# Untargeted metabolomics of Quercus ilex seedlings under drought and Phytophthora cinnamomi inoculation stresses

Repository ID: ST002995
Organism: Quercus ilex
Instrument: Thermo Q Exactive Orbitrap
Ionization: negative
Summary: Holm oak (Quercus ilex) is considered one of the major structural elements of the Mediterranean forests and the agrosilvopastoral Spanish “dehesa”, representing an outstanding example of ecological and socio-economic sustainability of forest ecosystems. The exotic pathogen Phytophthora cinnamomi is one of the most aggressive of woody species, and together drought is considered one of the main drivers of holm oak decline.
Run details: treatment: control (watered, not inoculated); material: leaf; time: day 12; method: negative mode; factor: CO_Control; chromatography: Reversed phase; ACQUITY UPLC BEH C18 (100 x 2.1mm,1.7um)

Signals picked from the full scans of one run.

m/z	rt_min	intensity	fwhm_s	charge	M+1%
555.2078	5.13	9.2e5	3	1	31
483.1636	5.14	8.6e6	3	1	23
421.1632	5.14	6.0e6	3	1	18
601.2135	5.14	2.4e6	4	1	34
448.1819	5.14	1.5e6	3	1	22
567.2081	5.14	1.4e6	3	1	31
385.1862	5.14	1.1e6	2	1	26
503.1225	5.14	9.5e5	3	1	30
689.1269	5.14	8.6e5	3	1	33
420.0934	5.14	2.9e6	3	1	22
199.0975	5.14	1.2e6	3	1	11
551.1509	5.14	9.7e5	3	1	26
433.1350	5.14	9.4e5	3	-	-
517.1379	5.14	8.1e5	2	1	37
451.2184	5.15	2.1e6	3	1	22
561.1393	5.15	1.3e6	3	1	32
485.1875	5.15	1.0e6	3	1	22
451.1034	5.16	9.7e5	3	1	25
493.1351	5.17	2.0e6	3	1	23
514.1928	5.17	9.5e5	3	-	-
479.1194	5.17	8.0e5	3	1	30
225.1131	5.17	6.0e6	3	1	12
495.1514	5.17	1.5e6	3	1	26
607.1280	5.17	8.0e5	3	1	30
585.2186	5.18	1.7e6	3	1	29
451.1377	5.18	3.0e6	3	1	24
627.2292	5.18	3.0e6	3	1	32
581.2231	5.18	1.5e6	3	1	30
171.0662	5.18	9.8e5	3	-	-
529.1535	5.19	8.8e6	3	1	23
619.0468	5.19	8.2e6	3	2	60
513.1375	5.19	6.8e6	3	1	20
415.1595	5.19	1.6e6	3	1	23
161.0818	5.19	1.3e6	3	-	-
495.2084	5.19	1.2e6	4	1	30
563.2340	5.19	1.0e6	3	1	29
581.1254	5.19	8.1e5	3	1	26
435.1295	5.19	3.3e6	3	1	26
477.1035	5.19	1.0e6	3	1	24
630.0380	5.19	9.2e5	3	2	66
385.1138	5.20	8.6e6	3	1	19
445.1350	5.20	2.7e6	3	1	22
356.9936	5.20	2.5e6	3	1	16
470.9865	5.20	2.5e6	3	1	22
625.1407	5.20	1.5e6	4	1	33
433.2081	5.20	1.6e6	3	-	-
537.1975	5.20	1.2e6	3	1	32
301.1192	5.21	6.3e6	3	1	18
465.1036	5.21	3.4e6	3	1	24
435.2234	5.21	1.9e6	3	1	27
401.1814	5.21	1.6e6	3	1	20
441.1612	5.21	1.5e6	3	1	20
449.1088	5.21	1.1e6	3	1	25
477.0681	5.22	2.7e6	3	1	25
521.1775	5.22	1.9e6	4	1	27
201.1131	5.22	9.2e5	3	-	-
337.0927	5.22	8.3e6	3	1	17
78.9590	5.22	2.8e6	14	-	-
555.0751	5.22	2.2e6	3	-	-
217.1079	5.22	1.8e6	3	1	9
317.1027	5.22	8.8e5	3	-	-
611.1228	5.23	1.3e6	3	1	27
441.0825	5.23	8.0e6	3	1	24
497.1300	5.23	4.0e6	3	1	26
199.0975	5.24	9.0e6	3	1	10
553.2133	5.24	2.8e6	3	1	26
451.1243	5.24	2.5e6	3	1	21
427.1818	5.24	1.3e6	3	1	21
565.1172	5.24	1.3e6	3	1	27
391.1608	5.24	1.8e6	6	1	22
401.0276	5.24	1.0e6	3	1	14
207.9310	5.24	8.7e5	41	-	-
417.0438	5.25	7.5e6	3	1	19
363.1196	5.25	6.9e6	3	1	18
371.0381	5.25	1.1e6	3	1	19
403.1607	5.26	2.4e6	3	1	19
301.0351	5.26	1.2e6	3	1	16
581.2234	5.26	1.1e6	3	1	39
112.9818	5.26	2.3e6	6	-	-
377.1814	5.26	1.5e6	3	1	19
499.2398	5.26	8.7e5	3	1	19
513.1720	5.27	8.4e6	3	1	23
165.0555	5.27	1.7e6	3	1	10
216.9282	5.27	1.0e6	17	-	-
403.0668	5.27	1.0e6	3	1	23
271.1550	5.27	8.4e5	3	1	17
357.0613	5.28	2.5e6	3	1	19
409.1350	5.28	1.6e6	2	1	19
471.0543	5.28	1.1e6	3	1	21
371.1344	5.28	1.1e6	3	1	23
527.1379	5.28	1.9e6	3	1	24
549.1722	5.28	1.0e6	3	1	30
511.1220	5.28	8.6e5	3	1	23
441.1612	5.29	3.0e6	3	1	19
259.1661	5.29	1.7e6	3	1	15
451.0881	5.29	1.4e6	3	1	23
113.9887	5.29	6.9e6	6	-	-
477.1034	5.29	2.5e6	3	1	26
119.0501	5.29	1.6e6	3	-	-
617.1131	5.29	1.1e6	3	1	29
203.1289	5.30	9.3e6	3	1	11
231.0272	5.30	1.5e6	3	1	13
271.1163	5.30	9.1e5	3	-	-
391.1033	5.30	9.0e5	3	1	21
361.1403	5.30	1.5e6	3	1	22
479.1191	5.30	1.0e6	3	1	29
495.1509	5.30	9.8e5	3	1	23
505.0964	5.30	9.1e5	3	1	23
447.1508	5.30	8.3e5	3	1	20
605.1660	5.31	2.0e6	3	1	31
186.1134	5.31	3.4e6	3	1	9
327.1083	5.31	1.1e6	3	1	20
78.9590	5.32	2.8e6	6	-	-
393.1556	5.32	2.8e6	4	1	21
601.2135	5.32	2.7e6	3	1	29
487.1815	5.32	1.2e6	2	1	25
585.2186	5.32	1.0e6	5	1	34
579.1926	5.32	8.0e5	3	1	25
201.1132	5.32	5.8e6	3	1	10
415.1244	5.32	3.7e6	3	1	23
723.1713	5.32	2.2e6	3	1	44
449.1087	5.32	1.7e6	3	1	22
521.1650	5.32	1.4e6	2	1	29
607.1460	5.32	1.0e6	3	1	33
91.0036	5.33	5.5e6	227	-	-
433.1137	5.33	5.0e6	3	1	22
387.0908	5.33	4.1e6	3	1	16
175.0246	5.33	3.1e6	5	1	7
393.1763	5.33	3.7e6	3	1	22
561.1397	5.33	1.9e6	3	1	32
481.1350	5.34	3.6e6	3	1	27
605.1854	5.34	3.1e6	3	1	31
499.1797	5.34	2.4e6	3	1	25
589.1692	5.34	2.2e6	3	1	33
593.0758	5.34	1.2e6	3	1	25
527.1681	5.34	8.0e5	3	1	25
491.1922	5.35	2.0e6	3	1	23
547.0702	5.35	1.5e6	3	1	27
559.1793	5.35	1.5e6	3	1	30
577.0599	5.35	1.1e6	3	1	27
591.1328	5.35	9.0e6	3	1	29
513.1165	5.35	8.2e5	2	1	27
433.2087	5.36	1.5e6	3	-	-
575.1175	5.36	8.6e5	3	1	25
521.1779	5.36	2.3e6	3	1	26
130.9440	5.37	2.0e6	16	-	-
511.1450	5.37	1.7e6	3	1	27
379.1971	5.37	1.1e6	2	1	19
593.1295	5.37	8.1e5	4	1	39
113.9887	5.37	7.0e6	4	-	-
619.1795	5.37	8.7e5	3	1	27
567.2079	5.38	9.4e6	3	1	29
521.2019	5.38	2.0e6	3	1	31
635.1962	5.38	9.5e5	2	1	29
537.1599	5.38	1.8e6	4	1	22
787.2663	5.38	1.4e6	3	1	38
497.2029	5.38	9.8e5	3	1	22
401.1814	5.38	8.2e5	3	1	21
259.1104	5.39	5.5e6	3	1	16
549.1722	5.39	4.1e6	3	1	28
211.0610	5.39	1.2e6	3	-	-
597.2186	5.40	6.0e6	3	1	30
461.1664	5.40	4.7e6	3	1	25
321.1105	5.40	3.5e6	3	1	17
78.9590	5.40	2.9e6	3	-	-
553.1746	5.40	2.1e6	3	1	24
551.2122	5.40	1.7e6	3	1	28
414.0617	5.40	1.5e6	3	1	22
165.0555	5.40	1.0e6	3	-	-
597.1614	5.40	1.0e6	3	1	40
509.2234	5.40	9.8e5	4	1	23
523.2194	5.40	7.9e5	3	1	49
164.9568	5.40	6.2e6	27	-	-
130.9440	5.40	3.7e6	6	-	-
879.2139	5.40	1.8e6	3	1	51
142.9749	5.40	8.9e5	130	-	-
271.1549	5.41	8.5e5	3	1	26
449.1087	5.41	3.8e6	3	1	24
793.2345	5.41	1.4e6	3	1	39
461.1219	5.41	8.9e5	4	-	-
641.1355	5.42	4.8e6	3	1	31
555.2077	5.42	3.2e6	3	1	26
581.1870	5.42	9.1e5	3	1	24
459.1145	5.42	1.0e6	3	1	34
123.0450	5.42	9.3e5	3	-	-
413.2178	5.42	8.6e5	2	-	-
281.0276	5.43	9.7e6	3	1	13
363.1197	5.43	6.5e6	3	1	21
235.0222	5.43	1.5e6	3	-	-
535.1817	5.43	8.1e5	4	1	29
359.1345	5.43	2.1e6	3	1	17
189.0767	5.44	7.4e6	3	1	10
113.9887	5.44	7.1e6	2	-	-
257.0642	5.44	3.9e6	3	1	11
113.0606	5.44	3.0e6	3	1	7
157.0504	5.44	2.2e6	3	1	10
375.1657	5.45	6.5e6	3	1	19
259.0609	5.45	5.3e6	3	1	15
85.0658	5.45	3.6e6	3	1	7
78.9590	5.45	2.4e6	5	-	-
